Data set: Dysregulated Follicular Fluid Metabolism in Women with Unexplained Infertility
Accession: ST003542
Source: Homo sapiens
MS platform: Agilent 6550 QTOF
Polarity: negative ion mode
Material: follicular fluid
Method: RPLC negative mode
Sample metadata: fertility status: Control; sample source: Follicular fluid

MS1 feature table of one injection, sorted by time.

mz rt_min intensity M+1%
146.9823 0.41 3.8e2 -
274.9854 0.41 3.3e2 -
254.9339 0.43 6.3e2 -
263.8435 0.43 3.6e2 -
270.7918 0.45 6.0e2 -
185.8706 0.45 6.0e2 -
286.8734 0.45 4.2e2 -
238.8870 0.45 4.2e2 -
127.8658 0.45 4.2e2 -
154.9448 0.46 1.1e3 -
180.8363 0.46 4.8e2 -
148.9439 0.46 4.7e2 -
202.9121 0.50 4.8e2 -
332.9934 0.50 3.9e2 -
180.8535 0.50 3.4e2 -
168.9417 0.52 8.6e2 -
232.9205 0.52 8.0e2 -
282.9763 0.52 4.1e2 -
177.8367 0.53 5.9e2 -
254.7645 0.53 5.0e2 -
250.8978 0.53 4.9e2 -
296.9447 0.53 4.3e2 -
216.9168 0.53 3.0e2 -
266.9798 0.55 6.3e2 -
236.8918 0.55 6.3e2 -
196.9391 0.55 5.7e2 -
158.9470 0.55 4.7e2 -
292.9770 0.55 3.7e2 -
124.8871 0.57 3.5e2 -
136.8628 0.58 7.4e2 -
202.7970 0.58 6.0e2 -
261.8075 0.58 5.4e2 -
407.8942 0.58 3.8e2 -
306.9925 0.60 4.0e2 -
268.9072 0.62 7.6e2 -
170.8788 0.62 4.6e2 -
202.9904 0.62 3.2e2 -
159.8426 0.63 8.8e2 -
214.9897 0.63 3.7e2 -
234.9253 0.65 1.4e3 -
